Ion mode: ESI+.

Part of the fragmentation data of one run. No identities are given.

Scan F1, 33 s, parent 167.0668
mz,intensity
84.960,6
93.063,4
103.052,7
107.051,6
108.051,3
109.065,4
120.080,100
121.082,6
125.983,3
131.049,7
141.053,4
149.060,7
151.036,4
151.096,2
167.070,44

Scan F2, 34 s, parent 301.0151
mz,intensity
100.075,3
108.073,4
120.080,3
133.084,5
140.026,3
151.033,3
155.069,4
167.070,5
169.042,6
169.071,3
177.052,3
184.075,4
185.082,16
186.088,44
187.091,4
191.102,3
203.054,5
204.031,8
219.039,3
221.059,100
222.061,16
223.055,20
253.054,3
255.070,5
268.156,5
274.027,3
281.136,3
283.083,3
283.114,3
283.166,4
299.045,3
299.076,8
299.108,6
299.146,6
299.206,4
301.017,18

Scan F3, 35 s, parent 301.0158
mz,intensity
133.018,3
135.037,2
137.133,2
154.991,3
159.084,3
165.088,3
166.083,3
167.062,2
169.063,3
170.072,3
177.039,3
177.108,3
183.062,3
184.079,5
185.080,16
186.056,3
186.091,27
187.099,3
190.091,3
203.057,5
204.029,6
206.062,3
215.056,3
219.042,4
221.058,100
222.063,15
223.058,15
223.092,3
226.052,3
228.065,3
243.999,3
253.125,3
266.072,3
299.140,3
299.176,4
301.017,9

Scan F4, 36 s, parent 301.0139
mz,intensity
85.028,3
107.059,5
119.051,3
127.077,5
130.063,3
147.045,3
166.090,4
167.067,4
171.072,3
177.022,3
179.034,3
184.072,5
185.081,16
186.090,24
187.062,3
187.092,7
189.013,3
190.108,3
198.070,3
200.057,3
204.043,4
209.099,3
211.046,3
211.983,3
219.036,5
220.047,3
221.009,4
221.059,100
222.063,14
223.056,27
223.175,3
233.096,3
273.061,3
293.099,4
299.140,6
301.017,43

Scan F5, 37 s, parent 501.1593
mz,intensity
108.050,5
137.057,6
138.062,5
151.038,4
165.067,5
168.059,4
177.109,6
188.105,4
202.045,4
206.992,5
237.036,8
243.034,6
248.043,4
256.092,4
257.068,4
267.130,7
268.086,6
283.112,5
295.133,6
297.132,5
298.149,4
307.037,5
317.088,12
368.943,5
380.141,5
383.101,5
396.150,5
406.100,10
420.133,5
425.077,7
438.083,5
446.113,5
452.911,5
465.205,5
482.185,5
501.156,100

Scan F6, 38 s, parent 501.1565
mz,intensity
157.085,3
168.066,4
182.079,4
191.031,3
221.053,4
224.028,5
230.098,3
234.066,3
239.090,3
241.152,3
243.049,4
245.038,8
245.063,4
246.071,3
258.041,3
262.069,5
273.053,5
282.101,3
284.159,5
285.141,3
297.125,6
301.066,4
309.120,3
317.082,10
325.019,4
327.001,4
328.064,3
329.041,3
355.122,3
385.045,4
412.130,4
417.136,3
431.111,4
486.159,4
498.411,3
501.157,100

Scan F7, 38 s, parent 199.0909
mz,intensity
93.067,5
94.072,9
95.047,16
97.058,10
111.081,10
113.060,5
114.059,7
116.985,8
121.055,5
135.086,5
139.041,6
139.076,6
153.017,8
158.007,6
158.960,5
159.020,8
162.035,11
163.075,6
164.042,6
165.076,6
167.968,10
168.996,7
176.972,11
180.030,9
180.112,7
181.074,7
183.059,8
183.976,8
187.030,6
199.094,100

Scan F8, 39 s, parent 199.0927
mz,intensity
95.048,6
100.025,8
111.046,4
111.078,6
113.059,4
118.922,5
119.974,5
121.064,5
122.048,10
123.043,6
125.089,6
127.038,6
135.086,7
137.020,7
139.062,5
141.057,5
143.052,8
149.058,7
153.033,6
153.093,5
156.964,6
163.071,14
170.027,5
173.021,4
176.070,3
180.070,4
180.105,5
181.083,21
182.082,5
183.066,5
186.106,4
190.057,5
199.094,100

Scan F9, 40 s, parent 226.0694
mz,intensity
83.023,34
95.080,60
96.046,45
97.106,60
99.045,49
101.060,45
109.102,36
113.962,55
123.074,53
133.026,32
133.104,55
137.024,36
140.040,53
142.067,36
149.056,58
153.055,57
156.035,70
166.998,57
167.064,58
173.129,55
177.073,55
181.050,100
189.045,60
191.074,38
191.110,62
195.019,32
196.057,53
207.103,70
208.066,40
209.045,45
209.085,45
209.154,34
211.111,32
220.996,32

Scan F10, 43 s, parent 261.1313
mz,intensity
88.041,6
129.946,7
151.114,5
170.962,6
180.139,5
183.998,4
196.129,9
197.136,6
205.163,4
207.101,11
215.062,5
216.117,7
219.059,6
227.088,5
227.146,6
228.158,7
245.071,5
255.941,9
261.133,100

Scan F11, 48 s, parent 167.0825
mz,intensity
81.068,12
84.958,6
84.994,6
97.095,5
102.973,4
105.039,7
110.031,5
118.050,7
120.041,5
121.062,11
123.044,7
124.087,5
125.058,7
125.967,7
127.052,5
133.017,5
139.116,5
141.020,7
141.040,5
143.998,7
147.038,6
149.058,11
153.034,6
153.071,8
154.026,4
158.071,7
167.080,100

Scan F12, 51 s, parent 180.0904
mz,intensity
87.037,5
95.054,13
115.004,5
123.046,6
127.058,5
136.071,7
136.932,7
143.102,5
144.061,16
153.071,6
162.077,5
164.060,8
171.085,89
180.091,100

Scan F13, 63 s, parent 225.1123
mz,intensity
89.058,5
111.080,4
113.061,7
119.087,5
145.051,7
146.108,5
151.119,6
153.051,5
161.053,7
172.086,7
179.004,5
186.949,6
187.048,5
189.128,7
207.083,7
207.105,5
207.136,6
209.112,5
209.156,4
221.045,12
225.110,100

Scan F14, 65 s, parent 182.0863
mz,intensity
83.062,17
93.069,21
95.077,16
99.050,31
108.955,16
113.962,19
121.065,16
123.081,17
125.056,16
137.052,18
139.061,18
140.952,22
141.054,20
145.102,16
146.020,18
155.044,29
155.112,26
157.984,26
159.027,33
159.960,16
163.059,15
163.075,37
165.060,16
165.090,26
168.053,21
182.086,100

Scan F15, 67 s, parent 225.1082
mz,intensity
80.947,2
97.061,4
113.026,2
113.066,4
126.049,2
127.111,3
135.082,2
136.079,2
153.053,4
153.084,2
159.048,3
163.070,2
167.150,3
178.044,2
182.896,3
188.052,4
189.044,3
198.104,3
201.004,2
207.104,3
208.144,2
209.133,2
225.110,100

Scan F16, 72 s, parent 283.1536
mz,intensity
94.026,7
110.055,6
111.041,5
116.073,5
143.139,12
152.062,5
153.168,5
156.079,6
159.100,6
167.064,9
177.086,8
178.080,8
181.045,6
192.095,7
204.943,10
205.051,5
211.020,5
221.078,5
227.866,7
230.995,6
233.032,7
233.113,8
235.988,9
237.108,8
237.129,7
239.064,8
249.225,5
255.050,6
257.024,8
275.079,5
278.939,5
281.095,9
283.154,100

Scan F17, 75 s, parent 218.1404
mz,intensity
95.083,4
97.060,5
99.044,15
109.097,5
111.041,5
123.078,11
123.120,7
124.045,6
137.051,8
137.094,10
142.984,4
147.081,5
153.093,5
155.109,14
165.093,29
166.986,5
167.049,8
167.104,8
176.993,7
181.088,4
183.100,100
184.105,5
189.046,4
190.076,7
201.112,16
202.119,12
218.142,7

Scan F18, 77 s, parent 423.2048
mz,intensity
123.043,8
127.035,4
137.056,4
139.043,5
165.053,8
219.103,5
221.034,8
221.055,8
223.093,100
224.098,26
225.007,5
225.109,52
225.151,4
226.074,5
226.114,9
227.122,7
245.117,5
248.141,8
251.135,4
252.053,4
254.075,4
255.010,4
261.066,8
272.986,5
273.078,4
275.079,5
277.111,4
279.095,4
291.077,7
291.100,7
292.087,6
308.939,4
331.110,4
357.128,5
416.155,4
421.198,4

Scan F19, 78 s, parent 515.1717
mz,intensity
116.075,9
173.012,8
182.060,7
202.036,8
210.116,7
215.059,8
217.033,9
219.046,8
220.069,8
223.009,9
225.070,8
227.060,9
276.082,8
284.134,9
290.092,7
299.061,8
312.178,7
317.054,7
317.083,10
326.131,7
333.046,8
343.095,8
346.934,10
359.063,7
365.115,7
371.967,9
381.179,8
383.138,7
386.471,11
413.072,7
414.126,11
415.144,10
430.113,7
485.173,10
501.115,7
515.174,100

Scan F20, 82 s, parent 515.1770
mz,intensity
168.041,6
182.070,7
183.029,8
195.082,8
199.097,8
223.097,6
225.108,6
243.110,6
255.115,7
267.126,7
294.976,7
306.059,8
313.112,6
313.155,6
314.130,6
315.125,5
317.086,6
317.119,5
318.094,12
328.392,6
335.038,5
335.085,6
337.974,7
338.976,7
347.134,8
352.930,7
354.117,7
355.036,6
355.075,7
371.107,6
385.087,6
431.159,5
477.282,5
484.127,6
512.225,6
515.172,100

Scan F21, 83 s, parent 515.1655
mz,intensity
122.066,46
126.093,48
136.934,59
163.030,50
166.086,80
172.078,67
175.029,41
181.051,39
189.048,41
223.088,46
235.080,41
251.134,41
258.044,50
259.105,61
260.087,54
263.076,43
271.055,61
273.102,67
281.136,46
283.108,41
299.150,54
303.117,74
311.143,61
313.159,100
317.077,89
323.081,54
331.079,41
333.256,43
374.102,48
385.121,59
387.091,48
393.131,41
462.892,43
467.126,48
509.916,54
513.657,57

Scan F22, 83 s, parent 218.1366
mz,intensity
95.088,5
99.043,9
109.060,4
115.075,4
123.081,12
125.058,7
138.100,4
141.089,4
144.082,11
147.030,4
155.115,9
159.091,4
163.031,4
165.052,4
165.094,11
166.089,9
167.105,9
183.104,100
184.116,8
186.928,5
201.107,7
203.130,9

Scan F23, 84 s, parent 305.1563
mz,intensity
83.047,7
90.061,8
107.067,6
124.122,6
129.021,5
130.087,7
137.026,7
137.059,11
147.079,7
161.059,5
166.061,6
173.010,8
189.045,7
191.001,6
200.165,6
207.062,6
221.069,6
225.025,8
235.019,6
239.052,8
244.078,14
247.029,6
249.027,7
257.082,9
263.083,6
271.131,7
287.109,8
289.131,12
292.072,7
303.117,9
303.143,8
303.215,7
305.155,100

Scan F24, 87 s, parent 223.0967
mz,intensity
95.050,2
97.049,2
109.064,2
113.060,2
125.092,1
145.098,1
153.061,1
157.048,2
164.183,2
172.947,2
177.053,2
179.028,2
189.128,2
206.084,2
214.086,3
223.094,100

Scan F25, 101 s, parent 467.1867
mz,intensity
141.060,7
159.100,7
173.117,9
182.079,7
183.100,7
195.015,8
196.096,15
199.099,8
219.106,9
223.087,13
224.090,13
225.084,9
231.129,7
235.059,7
238.058,8
251.125,12
254.078,9
255.080,8
255.125,6
262.788,7
267.122,10
268.133,7
268.165,16
273.023,7
273.103,7
281.139,8
285.054,8
309.134,8
321.112,8
322.097,6
357.663,7
359.013,8
359.152,10
465.100,10
465.218,8
467.190,100

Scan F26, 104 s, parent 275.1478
mz,intensity
84.042,6
111.076,4
133.096,3
145.086,4
157.079,4
192.072,3
195.100,4
196.094,4
199.077,4
204.065,3
217.062,6
245.030,4
258.171,4
273.185,4
275.146,100

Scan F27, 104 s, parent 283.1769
mz,intensity
89.059,100
90.062,8
114.052,10
133.087,78
141.088,7
152.069,12
154.066,7
156.011,9
159.074,9
161.046,8
163.035,7
171.067,8
175.099,9
176.114,7
176.941,6
177.123,8
185.113,7
192.121,6
195.117,6
201.034,8
205.123,10
210.049,23
211.005,8
211.073,10
213.047,8
225.111,7
237.046,6
242.044,5
265.036,16
265.144,8
267.154,10
270.062,7
280.081,8
281.134,12

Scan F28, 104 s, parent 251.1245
mz,intensity
89.057,8
97.067,6
127.041,5
133.103,7
138.094,5
148.121,6
151.099,5
176.114,6
185.079,7
187.100,6
189.072,7
191.070,9
191.103,5
195.124,8
197.126,7
223.099,13
225.041,7
251.128,100

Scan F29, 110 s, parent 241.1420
mz,intensity
79.035,10
97.062,9
109.060,10
111.080,8
124.028,9
125.093,12
127.111,7
133.105,10
137.064,8
139.026,6
142.130,7
151.038,7
164.076,9
177.128,8
179.107,7
181.062,8
181.086,8
183.059,7
183.105,7
192.117,6
194.063,9
195.135,8
196.099,6
205.115,8
216.980,7
220.119,10
223.063,8
223.134,8
225.108,8
241.143,100

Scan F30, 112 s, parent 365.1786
mz,intensity
89.024,11
97.064,10
115.111,7
125.061,10
137.059,12
142.082,7
154.068,7
163.032,7
167.070,28
185.081,19
209.088,17
210.062,9
217.052,7
221.075,9
222.083,7
231.108,8
233.042,7
234.090,7
235.130,7
237.106,12
247.137,8
254.108,8
257.068,8
268.067,11
275.139,8
308.104,10
311.112,9
315.142,10
335.080,7
345.087,9
345.149,13
347.164,76
348.180,11
363.154,17
363.188,8
365.180,100

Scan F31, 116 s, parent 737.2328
mz,intensity
103.082,5
141.079,3
152.077,3
170.056,5
178.053,3
185.083,32
186.079,4
187.031,3
219.019,4
232.115,3
237.028,4
241.151,3
268.073,6
280.024,3
283.151,3
286.035,5
289.099,4
311.113,3
362.140,3
401.381,3
403.114,3
415.094,3
429.155,3
453.125,4
468.666,3
498.149,100
498.219,4
498.653,75
498.720,3
499.149,29
500.148,6
501.157,18
502.166,6
517.128,12
535.132,5
612.597,4

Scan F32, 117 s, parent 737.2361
mz,intensity
153.053,7
154.057,5
158.995,7
180.033,6
185.080,14
202.005,6
203.024,5
256.124,8
267.041,5
268.070,5
336.084,5
351.064,7
351.119,6
367.074,6
373.085,4
385.107,5
387.104,5
403.090,6
437.110,5
439.114,6
445.104,4
462.134,4
483.177,6
495.276,5
498.149,100
499.149,19
501.153,15
501.240,6
502.157,5
517.119,12
518.133,8
526.133,5
533.087,5
536.137,5
713.076,7
724.212,5

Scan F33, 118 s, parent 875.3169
mz,intensity
185.080,9
186.086,4
198.084,4
206.046,3
209.079,4
214.115,6
226.015,4
252.090,3
278.068,5
300.187,5
317.087,5
318.118,3
323.031,4
348.039,3
351.101,3
369.086,3
397.149,15
398.153,8
404.151,3
406.109,4
410.679,5
455.140,5
479.176,3
497.978,5
498.147,29
500.204,4
501.159,100
502.158,39
503.169,5
503.238,4
503.283,5
532.155,3
590.023,3
591.939,3
640.705,3
873.005,3

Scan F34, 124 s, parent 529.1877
mz,intensity
85.028,3
127.038,3
169.045,3
185.076,4
211.071,8
211.110,3
223.053,3
229.067,4
235.094,3
240.104,3
241.142,3
251.127,4
253.090,4
258.092,3
263.107,3
267.119,4
269.122,4
275.108,5
281.140,3
293.109,4
302.089,3
303.114,3
311.128,15
317.083,9
321.094,3
329.089,3
333.064,3
347.150,8
348.147,4
355.194,3
363.173,3
371.136,3
397.150,5
415.151,3
527.170,6
529.191,100

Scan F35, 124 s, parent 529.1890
mz,intensity
108.053,3
145.045,3
167.066,6
176.071,3
180.076,3
191.072,3
192.100,3
197.102,5
211.077,11
212.085,3
221.090,5
225.089,3
233.028,3
235.091,5
247.089,4
249.088,5
251.122,7
253.088,5
266.122,3
268.092,3
274.077,4
275.109,6
282.083,5
291.063,4
301.090,3
309.134,5
311.130,8
312.133,5
315.001,3
317.083,13
347.137,5
401.066,3
421.134,3
527.153,7
527.677,4
529.191,100

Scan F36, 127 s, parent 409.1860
mz,intensity
98.981,1
109.026,1
136.010,2
155.097,2
177.074,1
180.103,2
185.089,1
203.051,1
209.046,1
209.076,4
219.020,1
221.074,2
225.119,2
239.113,1
241.137,1
242.023,1
248.061,1
255.144,1
260.074,1
261.069,1
262.062,1
271.098,1
278.165,1
287.153,1
298.051,1
301.113,1
303.156,1
325.151,1
391.193,14
392.197,3
392.323,1
393.204,1
401.864,1
406.668,2
407.177,3
409.187,100

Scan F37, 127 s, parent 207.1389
mz,intensity
85.028,16
102.963,6
105.068,19
106.032,10
107.085,9
109.100,8
121.101,14
123.079,9
123.114,22
126.063,8
128.049,16
133.024,9
137.112,12
145.040,7
145.104,8
147.117,12
149.059,7
149.098,21
151.075,11
154.056,8
161.030,7
163.107,7
165.130,8
172.094,6
172.115,9
189.127,12
191.108,8
194.089,7
196.101,10
205.038,9
207.136,100

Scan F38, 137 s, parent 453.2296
mz,intensity
152.069,2
163.076,2
164.081,3
167.066,7
168.055,2
172.038,3
181.050,4
186.113,3
192.079,3
219.054,2
221.125,3
234.092,2
237.079,3
239.127,6
242.079,2
249.099,2
251.136,3
255.043,2
257.051,3
264.134,3
268.060,3
289.156,3
300.114,3
304.135,2
318.009,3
321.131,2
356.076,3
356.126,2
363.185,3
371.132,3
409.176,4
409.207,3
435.221,38
436.223,10
451.223,4
453.230,100

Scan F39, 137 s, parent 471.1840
mz,intensity
107.045,2
137.059,3
152.962,2
169.047,3
181.046,4
181.081,3
182.002,3
184.059,4
188.091,3
201.031,5
219.066,2
225.106,3
226.075,4
229.149,2
234.090,13
235.091,4
240.161,3
243.086,3
259.083,4
265.144,4
277.109,6
281.135,7
283.154,5
292.147,3
337.679,4
345.075,3
408.105,2
419.224,3
442.188,4
450.197,3
451.220,3
452.270,2
468.222,3
469.190,5
469.237,5
471.184,100

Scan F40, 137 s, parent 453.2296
mz,intensity
98.978,2
99.044,2
108.056,2
131.071,2
145.050,2
151.074,3
158.971,2
167.061,3
177.024,3
181.063,3
195.105,2
196.109,3
199.031,3
219.030,2
219.053,2
229.103,2
250.066,2
251.121,3
255.051,2
265.109,2
267.152,7
277.102,4
278.109,3
283.157,3
291.030,3
299.072,3
306.111,3
307.117,3
316.090,2
367.097,3
409.173,2
435.218,36
436.235,7
451.210,5
451.259,4
453.230,100
